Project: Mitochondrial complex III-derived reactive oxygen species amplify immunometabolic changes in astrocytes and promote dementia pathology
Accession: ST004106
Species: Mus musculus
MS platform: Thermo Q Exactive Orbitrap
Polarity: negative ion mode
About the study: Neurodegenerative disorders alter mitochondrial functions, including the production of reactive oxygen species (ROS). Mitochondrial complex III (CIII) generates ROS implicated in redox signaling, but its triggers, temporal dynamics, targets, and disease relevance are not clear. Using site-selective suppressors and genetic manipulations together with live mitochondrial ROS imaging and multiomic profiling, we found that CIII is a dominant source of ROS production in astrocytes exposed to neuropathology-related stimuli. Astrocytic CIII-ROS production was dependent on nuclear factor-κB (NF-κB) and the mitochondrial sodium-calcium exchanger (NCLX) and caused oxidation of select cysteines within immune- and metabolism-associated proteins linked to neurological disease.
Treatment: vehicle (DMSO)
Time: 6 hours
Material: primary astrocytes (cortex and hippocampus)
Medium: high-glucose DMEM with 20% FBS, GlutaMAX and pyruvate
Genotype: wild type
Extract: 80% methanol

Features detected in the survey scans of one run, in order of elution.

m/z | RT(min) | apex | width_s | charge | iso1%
509.100 | 7.65 | 8.3e4 | 16 | 1 | 27
487.105 | 7.65 | 7.9e4 | 19 | 1 | 46
203.092 | 7.65 | 4.6e4 | 19 | - | -
192.070 | 7.65 | 3.4e4 | 13 | - | -
301.059 | 7.65 | 3.3e4 | 14 | - | -
285.085 | 7.67 | 3.5e5 | 18 | 1 | 16
196.028 | 7.67 | 3.4e5 | 13 | - | -
178.018 | 7.67 | 5.9e4 | 14 | - | -
367.088 | 7.67 | 5.9e4 | 16 | - | -
232.042 | 7.67 | 3.3e4 | 13 | - | -
283.078 | 7.69 | 8.2e4 | 16 | - | -
489.162 | 7.69 | 4.6e4 | 13 | - | -
204.079 | 7.69 | 4.2e4 | 18 | - | -
256.059 | 7.69 | 3.3e4 | 14 | - | -
571.165 | 7.69 | 3.3e4 | 13 | - | -
242.078 | 7.71 | 8.9e4 | 15 | - | -
285.093 | 7.71 | 6.2e4 | 11 | - | -
516.126 | 7.71 | 6.1e4 | 11 | - | -
225.064 | 7.71 | 5.1e4 | 16 | - | -
429.153 | 7.71 | 4.1e4 | 11 | - | -
148.050 | 7.71 | 3.9e4 | 11 | - | -
288.060 | 7.71 | 3.3e4 | 13 | - | -
576.135 | 7.71 | 3.0e4 | 11 | - | -
233.021 | 7.73 | 2.2e5 | 15 | - | -
434.123 | 7.73 | 1.3e5 | 11 | 1 | 36
454.061 | 7.73 | 1.2e5 | 15 | 1 | 26
222.098 | 7.73 | 1.1e5 | 14 | - | -
223.082 | 7.73 | 7.3e4 | 18 | - | -
374.115 | 7.73 | 5.4e4 | 11 | - | -
596.072 | 7.73 | 5.4e4 | 19 | - | -
355.135 | 7.73 | 5.4e4 | 11 | - | -
116.050 | 7.73 | 5.4e4 | 18 | - | -
521.096 | 7.73 | 3.5e4 | 9 | - | -
216.031 | 7.73 | 3.1e4 | 14 | - | -
258.074 | 7.73 | 3.0e4 | 10 | - | -
372.058 | 7.76 | 3.5e5 | 15 | 1 | 22
319.076 | 7.76 | 2.1e5 | 10 | 1 | 12
432.066 | 7.76 | 1.8e5 | 15 | 1 | 40
379.085 | 7.76 | 8.5e4 | 10 | 1 | 23
201.017 | 7.76 | 8.4e4 | 24 | - | -
100.040 | 7.76 | 8.1e4 | 14 | - | -
206.002 | 7.76 | 7.6e4 | 14 | - | -
150.023 | 7.76 | 6.4e4 | 11 | - | -
536.064 | 7.76 | 5.1e4 | 19 | - | -
461.088 | 7.76 | 4.5e4 | 8 | - | -
248.150 | 7.76 | 3.3e4 | 15 | - | -
658.138 | 7.76 | 3.1e4 | 10 | 1 | 60
172.098 | 7.78 | 1.3e5 | 15 | - | -
514.069 | 7.78 | 1.1e5 | 18 | 1 | 45
201.016 | 7.78 | 7.7e4 | 34 | - | -
188.036 | 7.78 | 6.3e4 | 14 | - | -
149.043 | 7.78 | 6.2e4 | 11 | - | -
374.143 | 7.78 | 6.0e4 | 16 | - | -
603.099 | 7.78 | 4.2e4 | 11 | - | -
235.953 | 7.78 | 3.9e4 | 24 | - | -
574.078 | 7.78 | 3.7e4 | 16 | - | -
456.133 | 7.78 | 3.6e4 | 18 | - | -
350.109 | 7.78 | 3.4e4 | 13 | - | -
160.061 | 7.80 | 3.9e5 | 13 | 1 | 7
374.130 | 7.80 | 6.8e4 | 18 | 1 | 26
149.041 | 7.82 | 3.3e4 | 15 | - | -
306.057 | 7.82 | 3.1e4 | 13 | - | -
132.057 | 7.84 | 4.0e5 | 5 | - | -
107.036 | 7.84 | 3.1e5 | 5 | - | -
121.052 | 7.84 | 2.9e5 | 4 | - | -
136.051 | 7.84 | 1.8e5 | 6 | - | -
148.051 | 7.84 | 1.8e5 | 6 | - | -
106.041 | 7.84 | 1.7e5 | 9 | - | -
150.067 | 7.84 | 1.4e5 | 6 | - | -
133.052 | 7.84 | 1.3e5 | 8 | - | -
171.067 | 7.84 | 1.2e5 | 8 | - | -
120.056 | 7.84 | 1.2e5 | 8 | - | -
134.036 | 7.84 | 1.1e5 | 6 | - | -
147.067 | 7.84 | 1.0e5 | 5 | - | -
82.041 | 7.84 | 9.8e4 | 10 | - | -
175.062 | 7.84 | 8.6e4 | 8 | - | -
122.036 | 7.84 | 8.3e4 | 8 | - | -
173.082 | 7.84 | 8.1e4 | 6 | - | -
163.062 | 7.84 | 7.7e4 | 8 | - | -
118.041 | 7.84 | 6.0e4 | 9 | - | -
138.067 | 7.84 | 4.8e4 | 11 | - | -
202.073 | 7.84 | 4.8e4 | 10 | - | -
121.041 | 7.84 | 3.8e4 | 14 | - | -
193.072 | 7.84 | 3.8e4 | 20 | - | -
154.062 | 7.84 | 3.7e4 | 17 | - | -
135.056 | 7.84 | 3.3e4 | 20 | - | -
234.975 | 7.86 | 6.1e4 | 119 | - | -
140.046 | 7.86 | 3.4e4 | 18 | - | -
320.065 | 7.88 | 5.0e4 | 9 | - | -
199.037 | 7.88 | 4.5e4 | 15 | - | -
263.023 | 7.90 | 5.4e4 | 19 | - | -
201.015 | 7.92 | 6.4e4 | 7 | - | -
171.947 | 7.92 | 5.3e4 | 20 | - | -
133.031 | 7.94 | 3.9e4 | 17 | - | -
314.027 | 7.96 | 6.5e4 | 20 | - | -
283.068 | 7.96 | 6.1e4 | 15 | - | -
233.040 | 7.96 | 4.1e4 | 19 | - | -
463.008 | 7.96 | 3.9e4 | 16 | - | -
177.957 | 7.96 | 3.4e4 | 7 | - | -
89.021 | 7.98 | 4.1e5 | 9 | - | -
